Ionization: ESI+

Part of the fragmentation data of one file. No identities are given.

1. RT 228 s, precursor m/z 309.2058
strong (>30%): 309.2058
medium (5-30%): 261.1595

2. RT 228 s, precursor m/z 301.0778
strong (>30%): 167.1065 185.1170 190.0493 207.0990 229.0566 251.1272 301.0778
medium (5-30%): 208.1025 252.1309

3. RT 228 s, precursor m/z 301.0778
strong (>30%): 62.0190 223.9431
medium (5-30%): 61.0111 84.9599 180.9838 241.0741 241.9535 259.0851

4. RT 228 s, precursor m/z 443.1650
strong (>30%): 325.1913
medium (5-30%): 326.1945

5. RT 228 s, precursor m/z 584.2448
strong (>30%): 325.1913
medium (5-30%): 326.1945

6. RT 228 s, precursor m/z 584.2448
strong (>30%): 92.0294 279.0389 584.2437

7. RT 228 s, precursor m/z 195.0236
strong (>30%): 163.0385
weak (<5%): 138.0660

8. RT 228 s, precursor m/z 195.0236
strong (>30%): 163.0386
weak (<5%): 138.0658

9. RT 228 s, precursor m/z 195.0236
strong (>30%): 163.0390
medium (5-30%): 138.0663

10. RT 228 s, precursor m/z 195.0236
strong (>30%): 163.0390
medium (5-30%): 138.0662

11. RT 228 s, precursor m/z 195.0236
strong (>30%): 163.0387
medium (5-30%): 138.0660

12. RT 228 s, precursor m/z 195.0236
strong (>30%): 163.0384
medium (5-30%): 138.0657

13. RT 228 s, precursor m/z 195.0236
strong (>30%): 163.0387
medium (5-30%): 138.0660
weak (<5%): 133.0281

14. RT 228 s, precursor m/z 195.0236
strong (>30%): 163.0390
medium (5-30%): 138.0664

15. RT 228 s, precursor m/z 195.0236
strong (>30%): 163.0386
medium (5-30%): 138.0660
weak (<5%): 135.0436 185.0053

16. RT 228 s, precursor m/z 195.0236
strong (>30%): 163.0391
medium (5-30%): 138.0663

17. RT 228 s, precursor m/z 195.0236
strong (>30%): 163.0387
medium (5-30%): 138.0659
weak (<5%): 135.0437

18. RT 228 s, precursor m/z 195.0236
strong (>30%): 163.0391
medium (5-30%): 138.0663 185.0058
weak (<5%): 135.0441

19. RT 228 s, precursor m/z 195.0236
strong (>30%): 163.0388
medium (5-30%): 92.0275 138.0660 185.0055

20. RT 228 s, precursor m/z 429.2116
strong (>30%): 176.0084 240.9870 256.9593 273.9620 301.9570 319.0009
medium (5-30%): 191.9772 203.9998 219.0097 219.9722

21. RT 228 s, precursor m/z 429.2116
strong (>30%): 92.0291 107.0491 231.1383

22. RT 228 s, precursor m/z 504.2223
strong (>30%): 190.0493 207.0990 229.0566 342.1042 347.2423 379.0911 390.2112 392.1696 470.1836 504.2224

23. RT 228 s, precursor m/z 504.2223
strong (>30%): 458.2179 504.2213
medium (5-30%): 70.0657

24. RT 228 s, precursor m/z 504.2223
strong (>30%): 458.2141 504.2207

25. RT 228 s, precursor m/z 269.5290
strong (>30%): 181.1585 251.0352 269.5291

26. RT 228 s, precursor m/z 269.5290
strong (>30%): 79.0215
medium (5-30%): 62.0190 209.9642 227.9747

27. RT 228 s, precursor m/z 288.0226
strong (>30%): 79.0215

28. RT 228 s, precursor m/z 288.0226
strong (>30%): 79.0216

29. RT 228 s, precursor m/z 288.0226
strong (>30%): 79.0216
medium (5-30%): 109.0646 133.1012 191.1418

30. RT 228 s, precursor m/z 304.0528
strong (>30%): 62.0190 223.9432 304.0526
medium (5-30%): 64.0148 92.0273 225.9383 243.9508
